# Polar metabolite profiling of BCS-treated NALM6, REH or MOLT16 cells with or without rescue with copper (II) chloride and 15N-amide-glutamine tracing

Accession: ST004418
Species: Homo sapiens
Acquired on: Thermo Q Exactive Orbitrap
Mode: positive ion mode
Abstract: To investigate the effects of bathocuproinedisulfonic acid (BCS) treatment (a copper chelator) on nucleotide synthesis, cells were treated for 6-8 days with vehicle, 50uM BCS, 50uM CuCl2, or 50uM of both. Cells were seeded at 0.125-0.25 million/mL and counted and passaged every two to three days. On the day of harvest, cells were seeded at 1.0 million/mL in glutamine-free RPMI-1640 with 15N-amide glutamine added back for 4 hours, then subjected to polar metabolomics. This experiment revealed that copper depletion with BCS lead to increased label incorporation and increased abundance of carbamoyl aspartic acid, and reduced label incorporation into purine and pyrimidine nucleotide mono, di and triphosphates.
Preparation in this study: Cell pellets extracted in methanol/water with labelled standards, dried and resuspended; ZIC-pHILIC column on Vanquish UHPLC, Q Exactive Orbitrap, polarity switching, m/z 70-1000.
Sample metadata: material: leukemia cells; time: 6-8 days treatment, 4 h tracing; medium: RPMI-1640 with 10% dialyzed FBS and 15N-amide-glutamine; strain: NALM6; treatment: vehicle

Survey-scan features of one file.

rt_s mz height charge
603 132.077 1.1e6 -
604 124.087 1.5e8 1
604 98.071 1.6e7 1
604 148.073 8.3e6 -
604 179.093 5.4e6 -
604 196.119 3.4e6 -
604 178.109 3.1e6 -
604 137.082 2.0e6 -
604 134.045 1.6e6 -
604 125.084 1.6e6 -
604 153.077 1.2e6 -
604 83.060 1.2e6 -
604 195.135 1.1e6 -
604 166.109 9.8e5 -
604 81.045 9.6e5 -
604 197.103 9.4e5 -
604 161.082 8.7e5 -
604 167.093 8.1e5 -
604 202.109 7.6e5 -
604 140.082 7.4e5 -
606 102.055 2.3e6 -
606 120.066 1.4e6 -
607 166.071 5.9e7 1
607 250.091 1.5e6 1
607 245.112 1.0e6 1
607 608.088 9.8e5 -
607 610.079 8.9e5 1
607 302.085 8.7e5 1
607 428.035 8.7e5 -
607 430.029 7.6e5 -
609 609.086 1.5e6 -
615 98.071 1.7e7 1
615 125.090 2.6e6 1
617 84.044 2.1e6 -
617 81.045 8.7e5 -
619 102.055 2.6e6 -
619 293.097 1.4e6 1
619 204.086 1.0e6 -
619 131.034 8.9e5 -
619 138.055 7.5e5 1
622 210.061 7.7e6 1
623 192.050 6.9e6 1
623 233.026 3.5e6 1
623 191.066 2.4e6 1
623 174.040 2.2e6 1
623 402.086 1.8e6 1
623 278.086 1.7e6 1
623 231.097 1.6e6 1
623 131.047 1.5e6 -
623 428.082 1.3e6 1
623 446.093 1.2e6 1
623 275.086 8.2e5 1
623 224.076 7.8e5 1
625 165.087 3.6e6 -
625 322.075 8.3e5 1
628 102.055 2.7e6 -
629 204.050 2.6e6 1
629 112.039 7.8e5 -
634 231.011 3.0e6 1
634 314.107 7.9e5 1
635 263.123 3.6e6 1
635 98.071 2.8e6 1
635 101.071 7.6e5 -
637 321.091 1.4e6 -
637 74.096 1.4e6 -
637 296.096 1.0e6 -
647 165.088 4.7e6 1
647 156.077 1.7e6 -
647 262.050 9.6e5 -
647 277.102 8.1e5 -
650 124.087 1.5e7 1
658 318.080 7.7e5 1
663 210.061 1.1e7 1
663 278.086 1.4e6 1
663 192.050 1.3e6 -
663 321.091 1.1e6 -
663 391.097 1.1e6 1
663 261.071 9.8e5 1
663 348.054 9.7e5 1
663 258.109 9.6e5 -
663 136.062 9.4e5 -
663 340.085 8.5e5 1
663 131.047 8.4e5 -
663 231.097 8.3e5 -
663 138.056 8.1e5 -
663 296.096 7.4e5 -
664 88.076 9.3e5 -
666 98.071 1.8e6 -
666 406.004 1.7e6 1
666 585.085 1.3e6 1
667 531.966 3.7e6 1
667 739.985 1.8e6 1
667 737.991 1.6e6 1
669 124.087 5.7e6 -
669 226.056 3.1e6 1
669 74.096 2.2e6 1
669 291.129 1.7e6 1
670 334.088 1.5e6 1
674 508.003 1.1e7 1
674 529.971 3.5e6 1
